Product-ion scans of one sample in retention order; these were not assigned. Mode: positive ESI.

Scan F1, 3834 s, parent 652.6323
[634.732,100]
[635.559,11]

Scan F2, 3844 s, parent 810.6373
[337.281,10]
[390.261,5]
[392.330,30]
[418.334,6]
[419.396,13]
[420.363,5]
[446.373,9]
[448.421,6]
[449.416,10]
[450.407,5]
[472.393,10]
[474.428,78]
[627.693,8]
[630.717,12]
[648.682,5]
[669.688,100]
[750.683,13]
[751.625,81]
[766.751,5]
[792.792,16]

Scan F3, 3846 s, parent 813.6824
[184.013,100]
[628.676,18]
[672.747,17]
[715.680,7]
[753.702,32]
[754.668,19]
[795.846,21]

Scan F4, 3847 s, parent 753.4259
[340.003,21]
[361.368,32]
[379.372,100]
[735.790,8]
[736.414,31]

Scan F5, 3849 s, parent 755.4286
[339.996,22]
[340.987,6]
[342.024,21]
[361.402,42]
[362.405,28]
[363.401,25]
[379.387,100]
[380.408,58]
[381.375,75]
[695.590,14]
[696.626,7]
[711.692,5]
[736.579,7]
[737.589,23]
[738.440,82]

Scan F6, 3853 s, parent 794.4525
[146.982,11]
[164.008,5]
[184.073,100]
[735.529,11]
[751.556,5]

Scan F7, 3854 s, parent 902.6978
[183.963,100]
[592.499,6]
[719.621,5]
[761.821,14]
[842.756,22]
[843.727,18]
[884.977,5]

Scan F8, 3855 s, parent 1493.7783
[447.376,26]
[705.837,8]
[732.687,59]
[745.906,17]
[760.766,53]
[761.766,52]
[762.798,42]
[774.701,24]
[775.640,6]
[849.714,17]
[853.722,19]
[861.792,17]
[874.632,63]
[875.547,15]
[877.525,25]
[891.548,100]
[893.526,46]
[895.514,8]
[901.510,83]
[904.451,13]
[920.716,14]
[921.779,21]
[972.882,24]
[982.725,32]
[1068.920,59]
[1211.905,49]
[1237.050,32]
[1257.233,33]
[1273.176,34]
[1305.300,15]
[1392.174,63]
[1475.912,60]

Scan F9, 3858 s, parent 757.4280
[281.094,4]
[342.273,5]
[343.114,6]
[379.470,17]
[382.790,5]
[390.408,10]
[391.468,7]
[392.346,6]
[417.445,5]
[503.190,13]
[573.680,6]
[574.620,10]
[671.648,6]
[672.753,10]
[697.702,54]
[698.675,30]
[714.840,8]
[739.230,18]
[740.265,100]

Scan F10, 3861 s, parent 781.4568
[184.041,4]
[390.399,6]
[392.341,19]
[393.449,10]
[414.417,4]
[420.480,15]
[421.503,12]
[442.479,5]
[597.771,4]
[639.749,25]
[640.717,100]
[654.750,5]
[655.822,15]
[656.755,78]
[657.677,26]
[661.852,6]
[683.668,33]
[721.559,29]
[722.625,19]
[737.672,92]
[738.684,57]
[762.800,5]
[763.808,14]
[764.661,4]

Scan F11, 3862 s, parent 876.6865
[183.978,31]
[691.713,8]
[734.805,8]
[735.670,100]
[816.677,6]
[817.661,9]
[832.586,7]
[833.648,12]

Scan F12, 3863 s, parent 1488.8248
[381.319,17]
[566.505,12]
[823.872,12]
[867.776,48]
[869.470,25]
[875.637,90]
[879.710,81]
[900.521,19]
[1072.665,18]
[1230.125,100]
[1313.373,73]
[1375.205,48]
[1430.452,44]
[1444.330,23]
[1469.714,87]
[1472.295,26]

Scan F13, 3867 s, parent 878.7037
[125.000,1]
[184.073,17]
[185.077,1]
[512.356,3]
[513.360,1]
[698.642,1]
[716.653,2]
[717.656,1]
[878.705,100]

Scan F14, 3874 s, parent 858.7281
[184.013,32]
[385.391,10]
[474.438,42]
[496.467,10]
[659.820,9]
[673.695,14]
[717.698,22]
[735.810,10]
[760.787,7]
[771.639,4]
[798.726,4]
[799.627,11]
[800.736,4]
[815.721,100]
[816.719,7]
[840.802,37]
[850.047,7]

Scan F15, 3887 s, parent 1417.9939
[521.909,6]
[547.702,9]
[689.707,11]
[748.589,5]
[799.564,19]
[807.672,6]
[817.633,15]
[824.130,4]
[825.647,44]
[827.592,11]
[843.558,64]
[845.633,14]
[851.577,8]
[853.634,42]
[869.718,20]
[871.636,100]
[879.645,19]
[897.598,24]
[1137.862,6]
[1163.804,15]
[1246.006,4]
[1271.425,4]
[1286.315,4]
[1287.111,5]
[1302.089,5]
[1329.211,5]
[1358.318,7]
[1382.459,5]
[1399.315,7]
[1400.171,6]
[1403.373,6]

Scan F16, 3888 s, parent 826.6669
[183.974,100]
[627.573,18]
[685.659,7]
[766.696,17]
[767.650,65]

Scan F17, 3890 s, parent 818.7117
[183.947,100]
[184.946,18]
[800.751,13]

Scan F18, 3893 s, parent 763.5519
[183.995,100]
[185.005,16]
[186.027,6]
[407.480,8]
[578.580,12]
[617.573,9]
[639.717,18]
[665.669,4]
[744.945,4]
[745.866,9]
[746.622,4]

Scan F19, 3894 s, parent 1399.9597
[297.330,31]
[522.659,20]
[523.703,26]
[547.502,49]
[548.410,20]
[551.460,32]
[577.511,37]
[601.625,34]
[602.675,32]
[698.530,25]
[747.712,21]
[795.516,28]
[822.429,36]
[823.584,59]
[824.683,44]
[825.595,33]
[827.609,43]
[838.596,31]
[839.550,21]
[840.847,24]
[849.523,31]
[850.695,40]
[851.655,64]
[852.744,32]
[853.598,20]
[876.691,65]
[877.697,32]
[904.802,47]
[1064.142,22]
[1144.951,22]
[1306.352,20]
[1322.297,22]
[1339.090,56]
[1342.062,26]
[1381.327,20]
[1382.143,100]

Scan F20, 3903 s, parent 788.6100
[184.008,100]
[392.321,15]
[393.349,16]
[394.355,8]
[396.392,6]
[421.357,4]
[475.415,5]
[603.606,10]
[647.785,5]
[769.650,4]
[770.754,9]

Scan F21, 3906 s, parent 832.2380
[147.065,9]
[149.045,26]
[184.073,36]
[185.077,6]
[207.032,6]
[221.084,46]
[225.043,15]
[239.095,12]
[266.999,10]
[281.051,47]
[285.009,18]
[299.061,30]
[326.965,7]
[341.017,26]
[344.976,7]
[355.070,100]
[359.028,16]
[400.984,12]
[415.036,23]
[429.088,6]

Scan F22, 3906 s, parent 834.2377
[147.065,15]
[149.045,46]
[184.073,44]
[207.032,9]
[221.084,64]
[222.084,17]
[223.081,13]
[225.042,21]
[239.095,17]
[266.998,12]
[281.051,52]
[282.051,18]
[283.048,20]
[285.009,23]
[286.010,7]
[287.006,8]
[299.061,34]
[300.062,12]
[301.058,13]
[341.017,23]
[342.018,11]
[343.015,14]
[344.976,5]
[355.069,100]
[356.070,45]
[357.067,64]
[359.027,16]
[360.028,8]
[361.027,10]
[400.983,6]
[401.984,5]
[402.982,7]
[415.036,21]
[416.036,12]
[417.035,19]
[431.086,5]

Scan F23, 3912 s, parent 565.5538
[113.043,12]
[123.044,5]
[127.037,20]
[137.078,5]
[141.062,20]
[151.102,5]
[155.092,26]
[165.160,4]
[169.109,30]
[179.139,4]
[183.232,23]
[197.163,21]
[211.193,6]
[239.211,14]
[253.245,43]
[257.269,9]
[281.265,14]
[291.316,43]
[297.307,47]
[309.294,100]
[536.734,5]
[537.779,7]
[547.616,9]

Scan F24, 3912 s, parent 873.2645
[184.083,39]
[185.013,5]
[275.053,6]
[309.195,6]
[599.635,79]
[687.822,34]
[688.844,15]
[784.464,4]
[791.903,10]
[799.400,5]
[812.583,5]
[813.676,100]
[814.798,50]
[815.883,5]
[829.977,10]
[830.740,6]
[854.988,18]
[855.875,32]

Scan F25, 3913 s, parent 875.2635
[601.608,11]
[689.807,7]
[690.714,13]
[733.716,7]
[815.706,100]
[816.726,54]
[831.645,7]
[832.783,4]

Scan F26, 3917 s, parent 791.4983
[184.052,29]
[184.994,4]
[322.066,22]
[434.843,8]
[435.501,100]
[605.732,10]
[606.652,69]
[645.804,11]
[649.777,4]
[650.805,6]
[667.709,12]
[693.795,4]
[731.734,5]
[772.980,4]
[774.338,30]

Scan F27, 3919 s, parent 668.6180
[266.284,27]
[284.294,36]
[384.383,10]
[632.634,11]
[650.644,100]

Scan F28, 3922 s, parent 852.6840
[183.979,100]
[672.710,64]
[674.823,9]
[690.729,29]
[711.700,88]
[792.662,49]
[793.651,45]

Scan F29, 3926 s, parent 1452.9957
[578.638,38]
[599.566,57]
[600.570,25]
[601.708,46]
[602.733,92]
[604.703,40]
[653.596,26]
[692.934,21]
[797.028,24]
[845.097,25]
[848.731,48]
[849.595,74]
[850.628,73]
[851.585,39]
[853.037,31]
[858.489,30]
[865.636,60]
[866.371,20]
[873.733,31]
[875.634,100]
[876.689,29]
[877.610,96]
[878.823,59]
[879.695,27]
[887.734,28]
[894.059,38]
[1050.945,20]
[1070.972,22]
[1082.301,28]
[1169.840,28]
[1184.726,42]
[1391.787,29]
[1392.564,24]
[1423.402,26]
[1434.385,42]
[1435.403,28]

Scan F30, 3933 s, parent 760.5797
[184.017,100]
[364.296,9]
[369.401,6]
[392.372,26]
[420.376,13]
[448.415,29]
[619.696,10]
[742.780,11]

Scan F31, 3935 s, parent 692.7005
[183.975,49]
[335.412,5]
[437.326,4]
[577.539,4]
[614.577,4]
[615.716,5]
[630.690,4]
[632.704,4]
[634.643,51]
[656.684,5]
[657.822,5]
[674.611,61]
[675.676,88]
[692.700,100]

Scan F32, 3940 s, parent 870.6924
[184.012,100]
[811.974,5]
[812.860,6]
[852.871,4]

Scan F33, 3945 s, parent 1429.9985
[551.509,16]
[575.531,66]
[576.694,100]
[577.603,32]
[601.711,16]
[602.663,72]
[603.669,16]
[604.829,22]
[607.937,15]
[757.757,17]
[774.850,20]
[826.582,23]
[832.638,15]
[850.522,14]
[851.558,31]
[852.624,32]
[853.758,67]
[879.082,40]
[879.758,45]
[932.897,23]
[1014.161,32]
[1065.696,18]
[1156.971,16]
[1178.292,13]
[1198.467,15]
[1210.163,18]
[1288.199,14]
[1302.404,13]
[1372.399,14]
[1385.069,15]
[1387.628,17]
[1393.459,19]
[1402.311,25]
[1411.661,26]
[1412.447,26]
[1413.228,17]

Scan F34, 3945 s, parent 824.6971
[146.982,34]
[184.073,100]
[185.076,5]
[549.486,8]
[619.601,33]
[641.585,17]
[765.575,69]

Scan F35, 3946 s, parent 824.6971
[525.473,6]
[549.561,55]
[551.493,16]
[553.543,12]
[579.523,9]
[765.665,100]
[807.053,4]
[807.761,10]

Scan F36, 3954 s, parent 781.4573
[339.994,17]
[389.440,37]
[407.417,100]
[764.337,31]

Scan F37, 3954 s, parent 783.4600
[340.056,18]
[341.202,9]
[342.108,27]
[389.478,40]
[390.482,20]
[391.432,39]
[407.453,100]
[408.462,57]
[409.497,95]
[723.574,16]
[724.556,12]
[764.554,4]
[765.351,14]
[766.390,69]

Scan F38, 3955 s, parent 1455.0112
[574.513,6]
[575.726,16]
[576.691,14]
[577.755,46]
[578.738,13]
[579.638,8]
[601.658,32]
[602.538,44]
[603.662,43]
[604.758,23]
[605.598,11]
[832.457,7]
[834.474,9]
[849.682,24]
[850.630,52]
[851.565,92]
[852.637,100]
[853.558,12]
[854.415,18]
[857.601,6]
[875.715,8]
[876.648,56]
[877.635,59]
[878.678,53]
[879.675,68]
[880.666,30]
[881.723,7]
[882.810,9]
[887.561,6]
[936.230,9]
[1098.864,7]
[1171.276,7]
[1377.588,7]
[1394.304,14]
[1436.520,21]
[1437.376,22]

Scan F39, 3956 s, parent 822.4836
[183.968,84]
[681.604,8]
[698.745,6]
[724.622,4]
[763.618,100]
[779.736,7]
[804.648,6]

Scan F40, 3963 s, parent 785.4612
[125.094,4]
[136.995,5]
[144.180,4]
[166.997,5]
[184.073,100]
[185.077,11]
[212.811,5]
[282.186,5]
[400.133,5]
[572.879,5]
[770.488,4]

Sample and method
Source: Homo sapiens
Acquired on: LTQ Orbitrap Velos
Study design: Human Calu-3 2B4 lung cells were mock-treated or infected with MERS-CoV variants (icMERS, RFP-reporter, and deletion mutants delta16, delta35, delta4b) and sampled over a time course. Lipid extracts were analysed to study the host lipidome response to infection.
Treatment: icMERS-CoV infection
Material: Calu-3 2B4 cells
Method: lipidomics, positive mode
Time: 0 hours
Project: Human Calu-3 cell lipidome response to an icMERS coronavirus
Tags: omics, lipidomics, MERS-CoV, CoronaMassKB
